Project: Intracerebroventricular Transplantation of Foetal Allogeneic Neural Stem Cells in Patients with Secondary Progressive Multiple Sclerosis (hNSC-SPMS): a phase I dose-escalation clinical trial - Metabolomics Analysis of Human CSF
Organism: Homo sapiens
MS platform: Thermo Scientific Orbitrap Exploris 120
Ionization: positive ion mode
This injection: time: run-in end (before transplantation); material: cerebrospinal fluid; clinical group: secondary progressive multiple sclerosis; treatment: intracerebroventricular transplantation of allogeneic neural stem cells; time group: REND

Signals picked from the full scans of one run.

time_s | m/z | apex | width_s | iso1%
40 | 374.735 | 6.6e6 | 1 | -
40 | 198.862 | 6.2e6 | 2 | -
40 | 196.865 | 6.1e6 | 2 | -
40 | 312.782 | 5.2e6 | 1 | -
40 | 316.776 | 5.1e6 | 1 | -
40 | 191.040 | 5.0e6 | 2 | 6
40 | 175.119 | 5.0e6 | 1 | 5
40 | 490.652 | 4.5e6 | 1 | -
40 | 370.741 | 4.3e6 | 1 | -
40 | 488.655 | 3.9e6 | 1 | -
40 | 434.691 | 3.5e6 | 1 | -
40 | 548.611 | 3.1e6 | 1 | -
40 | 428.699 | 3.1e6 | 1 | -
40 | 140.904 | 2.8e6 | 1 | -
40 | 492.649 | 2.7e6 | 1 | -
40 | 376.732 | 2.6e6 | 1 | -
40 | 606.570 | 2.5e6 | 1 | -
40 | 546.614 | 2.4e6 | 1 | -
40 | 550.608 | 2.2e6 | 1 | -
40 | 608.567 | 2.0e6 | 1 | -
40 | 782.443 | 1.9e6 | 1 | -
40 | 200.859 | 1.9e6 | 2 | -
40 | 780.446 | 1.8e6 | 1 | -
40 | 604.573 | 1.7e6 | 1 | -
40 | 784.440 | 1.7e6 | 1 | -
40 | 486.658 | 1.5e6 | 1 | -
40 | 260.815 | 1.5e6 | 1 | -
40 | 318.773 | 1.5e6 | 1 | -
40 | 388.712 | 1.3e6 | 1 | -
40 | 494.646 | 1.3e6 | 1 | -
40 | 248.999 | 1.2e6 | 1 | -
40 | 436.688 | 1.1e6 | 1 | -
40 | 610.564 | 1.1e6 | 1 | -
40 | 552.605 | 1.1e6 | 1 | -
40 | 664.529 | 1.1e6 | 1 | -
40 | 448.668 | 1.0e6 | 1 | -
40 | 390.709 | 1.0e6 | 1 | -
40 | 786.437 | 1.0e6 | 1 | -
40 | 446.671 | 9.7e5 | 1 | -
40 | 778.448 | 9.6e5 | 1 | -
40 | 666.526 | 9.1e5 | 1 | -
40 | 272.795 | 8.9e5 | 1 | -
41 | 203.052 | 8.2e7 | 1 | 7
41 | 147.076 | 1.6e7 | 1 | 5
41 | 169.058 | 6.3e6 | 1 | -
41 | 494.843 | 3.9e6 | 1 | 7
41 | 130.050 | 3.9e6 | 1 | -
41 | 205.068 | 3.5e6 | 1 | 9
41 | 219.026 | 3.0e6 | 1 | -
41 | 492.846 | 2.6e6 | 1 | 7
41 | 140.068 | 1.8e6 | 2 | -
41 | 668.719 | 1.2e6 | 1 | -
41 | 670.716 | 1.1e6 | 1 | -
41 | 610.760 | 9.8e5 | 1 | -
41 | 612.757 | 9.1e5 | 1 | -
41 | 552.802 | 9.1e5 | 1 | -
41 | 104.107 | 2.8e7 | 1 | 5
41 | 118.086 | 2.0e7 | 1 | 5
41 | 162.112 | 1.5e7 | 1 | 8
41 | 383.116 | 5.4e6 | 1 | 13
41 | 318.970 | 4.5e6 | 2 | 7
41 | 376.928 | 3.1e6 | 1 | 8
41 | 188.103 | 2.1e6 | 1 | -
41 | 175.058 | 1.7e6 | 1 | -
41 | 380.922 | 1.0e6 | 1 | -
41 | 114.066 | 5.0e7 | 1 | 5
41 | 136.048 | 6.3e6 | 1 | 4
41 | 249.107 | 2.0e6 | 1 | -
41 | 83.060 | 1.8e6 | 1 | -
41 | 144.066 | 1.2e6 | 2 | -
41 | 231.145 | 1.1e6 | 1 | -
41 | 145.050 | 8.5e5 | 68 | -
41 | 129.066 | 8.1e5 | 1 | -
42 | 74.060 | 1.7e7 | 1 | -
42 | 132.077 | 1.6e7 | 1 | 4
42 | 154.059 | 1.5e6 | 1 | -
42 | 181.008 | 1.3e6 | 1 | -
42 | 249.156 | 8.2e5 | 1 | -
42 | 121.072 | 2.0e6 | 1 | -
42 | 212.092 | 1.6e6 | 1 | -
42 | 263.074 | 1.0e6 | 3 | 8
42 | 282.120 | 3.4e6 | 1 | 10
42 | 177.039 | 1.2e6 | 1 | -
42 | 160.133 | 1.0e6 | 1 | -
42 | 215.016 | 9.6e6 | 1 | 7
42 | 204.123 | 7.1e6 | 1 | 8
42 | 132.102 | 6.1e6 | 1 | -
42 | 236.998 | 4.6e6 | 1 | -
42 | 182.081 | 4.3e6 | 1 | 9
42 | 159.028 | 3.9e6 | 1 | 6
42 | 203.139 | 3.5e6 | 1 | 11
42 | 169.036 | 3.2e6 | 1 | -
42 | 130.050 | 2.8e6 | 1 | -
42 | 241.155 | 2.4e6 | 1 | 13
42 | 176.055 | 1.7e6 | 1 | -
42 | 190.993 | 1.6e6 | 1 | -
42 | 171.149 | 1.6e6 | 1 | -
42 | 229.155 | 1.6e6 | 1 | -
42 | 198.037 | 1.5e6 | 1 | -
42 | 262.129 | 1.3e6 | 1 | -
